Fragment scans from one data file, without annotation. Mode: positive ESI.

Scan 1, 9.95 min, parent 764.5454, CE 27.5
184.073  80.8 / 313.271  100.0

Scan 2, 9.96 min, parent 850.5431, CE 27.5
69.096  96.1 / 184.073  100.0

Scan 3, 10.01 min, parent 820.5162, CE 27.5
60.081  4.2 / 86.096  17.2 / 125.000  8.3 / 184.073  100.0

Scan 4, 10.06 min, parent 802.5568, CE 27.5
69.067  23.9 / 86.096  19.6 / 184.073  100.0

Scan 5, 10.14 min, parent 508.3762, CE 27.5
69.049  100.0

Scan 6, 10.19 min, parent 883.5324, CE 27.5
67.054  68.5 / 68.966  90.5 / 79.054  62.5 / 81.070  70.8 / 91.054  62.8 / 95.085  89.4 /
184.073  63.4 / 313.273  74.2 / 623.499  100.0

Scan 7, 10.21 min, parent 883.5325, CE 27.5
81.070  66.5 / 91.054  72.4 / 95.085  70.3 / 184.073  64.1 / 623.507  100.0

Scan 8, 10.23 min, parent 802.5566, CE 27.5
98.345  20.6 / 184.073  100.0

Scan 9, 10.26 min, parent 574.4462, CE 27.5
98.345  53.9 / 229.179  100.0

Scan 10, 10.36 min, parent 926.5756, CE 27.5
69.048  100.0 / 98.345  73.7 / 649.511  67.1

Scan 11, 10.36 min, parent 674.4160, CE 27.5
60.056  80.3 / 133.101  35.7 / 184.073  100.0

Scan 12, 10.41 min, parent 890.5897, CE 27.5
98.344  34.2 / 387.289  68.8 / 389.304  100.0

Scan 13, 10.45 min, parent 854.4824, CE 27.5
98.345  75.2 / 184.073  100.0

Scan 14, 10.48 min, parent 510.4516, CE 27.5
85.028  100.0 / 510.451  75.9

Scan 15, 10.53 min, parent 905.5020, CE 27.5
98.344  47.1 / 286.990  100.0

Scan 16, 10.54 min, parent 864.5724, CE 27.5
86.096  30.3 / 98.343  19.7 / 184.073  100.0

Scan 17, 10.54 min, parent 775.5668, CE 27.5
60.081  3.8 / 86.096  17.0 / 125.000  6.4 / 184.073  100.0 / 185.077  14.0 / 340.291  3.6

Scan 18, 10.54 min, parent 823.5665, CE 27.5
60.081  3.0 / 86.096  16.6 / 125.000  7.9 / 184.073  100.0 / 185.077  10.7 / 339.288  6.0

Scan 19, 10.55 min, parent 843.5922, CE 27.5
86.096  23.2 / 125.000  7.2 / 184.073  100.0 / 185.076  8.6

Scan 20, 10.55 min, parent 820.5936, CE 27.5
60.081  4.3 / 86.096  20.3 / 125.000  7.0 / 184.073  100.0 / 185.076  3.3

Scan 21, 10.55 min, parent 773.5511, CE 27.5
60.081  3.3 / 86.096  14.6 / 125.000  6.8 / 184.073  100.0 / 185.077  8.8

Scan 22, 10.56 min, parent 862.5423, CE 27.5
81.070  58.2 / 95.085  65.9 / 313.273  78.4 / 314.276  100.0

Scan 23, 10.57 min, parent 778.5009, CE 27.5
98.345  24.3 / 184.073  100.0

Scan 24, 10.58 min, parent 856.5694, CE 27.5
86.096  21.2 / 184.073  100.0

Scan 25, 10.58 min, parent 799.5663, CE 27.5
86.096  19.8 / 125.000  6.1 / 184.073  100.0 / 185.077  8.4

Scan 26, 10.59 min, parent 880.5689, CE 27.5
98.345  13.9 / 184.073  39.7 / 283.018  100.0

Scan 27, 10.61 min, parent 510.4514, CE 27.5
85.028  100.0 / 510.458  74.8

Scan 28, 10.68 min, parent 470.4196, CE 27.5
69.086  37.6 / 470.424  100.0

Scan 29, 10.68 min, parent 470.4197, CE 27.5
470.364  49.0 / 470.421  100.0

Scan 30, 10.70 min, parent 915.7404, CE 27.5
98.347  33.2 / 469.366  100.0

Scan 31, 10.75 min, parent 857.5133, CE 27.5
69.167  24.4 / 98.343  25.7 / 184.073  71.0 / 283.018  100.0

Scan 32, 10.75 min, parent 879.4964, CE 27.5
69.214  48.1 / 98.344  53.0 / 286.989  100.0 / 602.518  73.8

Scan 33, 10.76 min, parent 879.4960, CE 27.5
98.345  57.7 / 184.073  51.4 / 286.989  100.0 / 602.525  83.9

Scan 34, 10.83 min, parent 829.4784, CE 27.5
69.344  67.4 / 120.966  69.2 / 184.073  90.8 / 207.998  100.0

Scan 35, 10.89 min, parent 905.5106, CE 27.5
98.346  100.0 / 286.990  87.2

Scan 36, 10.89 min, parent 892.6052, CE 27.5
98.346  40.8 / 389.304  100.0

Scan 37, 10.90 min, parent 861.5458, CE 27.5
81.070  92.8 / 98.345  80.8 / 601.514  100.0

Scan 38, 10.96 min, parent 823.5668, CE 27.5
60.081  3.6 / 86.096  17.1 / 125.000  7.7 / 184.073  100.0 / 185.077  12.2 / 339.288  11.4 /
387.288  3.7

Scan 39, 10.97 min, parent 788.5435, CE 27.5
91.054  49.4 / 184.073  100.0 / 313.273  96.2 / 599.498  46.1

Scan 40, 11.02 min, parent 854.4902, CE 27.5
98.343  54.2 / 184.073  100.0

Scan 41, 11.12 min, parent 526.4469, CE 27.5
69.079  53.5 / 89.059  100.0 / 133.086  71.9 / 229.180  64.4

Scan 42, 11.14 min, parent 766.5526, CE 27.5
339.288  79.9 / 577.505  100.0

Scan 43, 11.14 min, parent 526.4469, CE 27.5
89.060  68.4 / 133.086  61.3 / 229.179  100.0 / 337.273  62.4

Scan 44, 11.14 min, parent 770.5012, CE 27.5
184.073  82.6 / 195.002  100.0 / 226.951  28.4

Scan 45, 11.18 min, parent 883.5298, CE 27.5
98.345  51.9 / 283.019  100.0

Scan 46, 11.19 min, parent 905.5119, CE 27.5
98.344  53.2 / 286.990  100.0

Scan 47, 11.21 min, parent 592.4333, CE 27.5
229.179  100.0

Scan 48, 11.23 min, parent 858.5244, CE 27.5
116.070  12.3 / 120.966  35.1 / 138.052  31.0 / 184.073  9.3 / 236.029  100.0

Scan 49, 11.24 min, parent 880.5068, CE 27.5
98.346  88.7 / 184.073  100.0

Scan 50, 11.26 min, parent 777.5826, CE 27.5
86.096  15.8 / 125.000  7.6 / 184.073  100.0 / 185.077  9.7

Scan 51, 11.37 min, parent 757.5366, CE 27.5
184.073  83.6 / 339.289  100.0

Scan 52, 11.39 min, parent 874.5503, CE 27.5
81.069  85.8 / 95.085  90.9 / 327.289  100.0 / 328.291  95.4

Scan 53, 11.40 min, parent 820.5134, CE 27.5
69.040  23.9 / 86.096  19.0 / 184.073  100.0

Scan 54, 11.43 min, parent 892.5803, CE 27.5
69.225  100.0

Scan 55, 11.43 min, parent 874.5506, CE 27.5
98.344  77.6 / 327.288  100.0

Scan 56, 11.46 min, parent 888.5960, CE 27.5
98.345  100.0 / 611.537  93.5

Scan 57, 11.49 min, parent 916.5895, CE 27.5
98.344  48.5 / 286.990  100.0

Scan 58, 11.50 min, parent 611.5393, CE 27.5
55.054  39.6 / 57.070  46.6 / 69.070  100.0 / 71.086  49.2 / 83.085  90.8 / 97.101  71.1

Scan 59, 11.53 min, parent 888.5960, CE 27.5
69.070  100.0 / 83.085  96.6

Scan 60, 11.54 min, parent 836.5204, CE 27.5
69.110  81.5 / 91.054  100.0 / 184.073  80.1

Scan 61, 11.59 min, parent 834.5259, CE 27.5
98.344  41.1 / 120.966  54.2 / 236.029  100.0

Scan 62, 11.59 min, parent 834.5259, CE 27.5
120.966  30.9 / 184.073  100.0 / 207.998  27.4 / 236.029  30.7

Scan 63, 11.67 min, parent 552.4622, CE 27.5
257.210  100.0

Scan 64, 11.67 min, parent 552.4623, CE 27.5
257.212  100.0

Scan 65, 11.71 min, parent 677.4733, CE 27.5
86.096  12.8 / 184.073  100.0 / 185.077  26.3 / 186.078  11.8 / 282.279  7.2

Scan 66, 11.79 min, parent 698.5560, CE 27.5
262.252  100.0

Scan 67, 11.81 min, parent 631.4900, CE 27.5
98.345  98.2 / 631.484  100.0

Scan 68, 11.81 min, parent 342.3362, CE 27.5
89.059  16.1 / 301.140  11.1 / 342.335  100.0

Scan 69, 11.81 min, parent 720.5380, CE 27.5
68.990  47.0 / 98.343  54.0 / 184.073  100.0

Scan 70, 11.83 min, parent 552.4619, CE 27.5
98.345  36.1 / 257.211  100.0

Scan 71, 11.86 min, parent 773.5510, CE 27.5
60.081  3.8 / 86.096  16.2 / 87.100  2.5 / 104.107  2.1 / 125.000  7.8 / 184.073  100.0 /
185.077  13.0

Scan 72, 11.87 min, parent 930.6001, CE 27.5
653.548  100.0

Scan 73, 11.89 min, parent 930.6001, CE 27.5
98.346  46.9 / 653.543  100.0

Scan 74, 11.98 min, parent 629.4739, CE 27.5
317.209  53.1 / 629.472  100.0

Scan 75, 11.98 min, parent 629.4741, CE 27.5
629.475  100.0

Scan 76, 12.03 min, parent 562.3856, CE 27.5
265.083  100.0

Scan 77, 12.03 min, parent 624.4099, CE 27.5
239.094  100.0

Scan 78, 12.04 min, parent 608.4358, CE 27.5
257.211  7.9 / 351.230  7.3 / 352.232  14.9 / 408.258  7.3 / 608.434  100.0

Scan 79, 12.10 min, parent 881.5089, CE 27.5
184.073  100.0 / 604.534  40.0

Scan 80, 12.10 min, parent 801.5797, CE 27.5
60.081  3.9 / 71.073  2.5 / 86.096  26.0 / 87.100  2.6 / 124.999  5.9 / 146.982  16.4 /
184.073  100.0 / 185.076  7.9 / 618.454  2.4

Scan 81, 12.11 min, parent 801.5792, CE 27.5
60.081  3.4 / 71.073  2.3 / 86.096  27.6 / 87.100  2.9 / 124.999  5.5 / 146.981  13.8 /
184.073  100.0 / 185.077  8.3

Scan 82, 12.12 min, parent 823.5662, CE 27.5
60.081  3.1 / 86.096  17.5 / 104.107  2.1 / 124.999  8.2 / 184.073  100.0 / 185.077  9.3 /
341.304  2.1

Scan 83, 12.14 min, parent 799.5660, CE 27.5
60.081  3.6 / 71.073  3.2 / 86.096  26.3 / 125.000  6.9 / 146.981  13.4 / 184.073  100.0 /
185.077  9.0 / 617.451  3.5

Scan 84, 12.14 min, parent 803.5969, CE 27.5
60.081  3.4 / 86.096  16.4 / 125.000  7.1 / 184.073  100.0

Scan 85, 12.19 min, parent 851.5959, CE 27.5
86.096  17.7 / 125.000  6.3 / 184.073  100.0 / 185.077  11.5

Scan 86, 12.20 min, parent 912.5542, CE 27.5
184.073  31.4 / 283.018  100.0 / 284.022  46.6 / 285.023  54.6

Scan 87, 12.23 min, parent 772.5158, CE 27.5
60.081  3.7 / 86.096  15.9 / 125.000  7.0 / 176.992  2.1 / 184.073  100.0 / 195.003  43.7 /
196.006  4.0

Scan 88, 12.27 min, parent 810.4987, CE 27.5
67.054  3.4 / 81.070  3.9 / 86.096  14.3 / 91.054  3.4 / 95.085  3.7 / 120.966  18.8 /
124.999  6.3 / 164.008  10.0 / 184.073  100.0 / 185.076  4.0

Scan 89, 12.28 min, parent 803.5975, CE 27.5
60.081  3.2 / 86.096  15.1 / 125.000  6.3 / 184.073  100.0

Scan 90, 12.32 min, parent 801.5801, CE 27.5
60.081  3.7 / 86.096  21.8 / 125.000  7.6 / 146.981  4.8 / 184.073  100.0 / 185.077  7.2

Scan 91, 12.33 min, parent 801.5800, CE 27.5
60.081  3.9 / 71.073  3.9 / 86.096  32.4 / 87.100  3.0 / 124.999  6.2 / 146.982  27.1 /
184.073  100.0 / 185.077  8.8 / 619.463  2.3

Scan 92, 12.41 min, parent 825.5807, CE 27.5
60.081  3.1 / 71.073  2.4 / 86.096  30.5 / 104.106  2.4 / 124.999  6.5 / 146.981  13.6 /
184.073  100.0 / 185.077  6.2 / 643.465  2.3

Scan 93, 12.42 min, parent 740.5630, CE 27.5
67.054  37.8 / 81.070  52.7 / 91.054  35.4 / 95.085  37.3 / 184.073  100.0 / 311.256  29.4 /
312.260  53.3 / 599.491  32.0 / 740.560  50.0

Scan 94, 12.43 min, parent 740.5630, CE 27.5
67.054  29.8 / 95.085  30.3 / 184.073  100.0 / 740.554  30.2

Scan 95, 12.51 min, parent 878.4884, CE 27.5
68.936  27.1 / 86.096  75.0 / 146.982  100.0 / 184.073  88.9 / 465.234  26.1 / 695.494  19.8

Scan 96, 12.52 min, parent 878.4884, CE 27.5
86.096  39.3 / 146.982  39.7 / 184.073  100.0 / 465.236  26.8

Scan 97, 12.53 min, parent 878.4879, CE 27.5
86.096  39.0 / 146.982  29.8 / 184.073  100.0 / 465.232  23.0

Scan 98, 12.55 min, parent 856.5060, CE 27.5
60.081  2.8 / 86.096  16.9 / 125.000  7.4 / 184.073  100.0

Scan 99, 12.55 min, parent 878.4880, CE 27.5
86.096  41.3 / 146.981  33.0 / 184.073  100.0 / 465.234  18.2

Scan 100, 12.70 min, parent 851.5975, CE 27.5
67.054  4.1 / 71.073  4.2 / 86.096  41.7 / 125.000  7.2 / 146.981  30.7 / 184.073  100.0 /
185.076  12.1 / 669.480  5.2
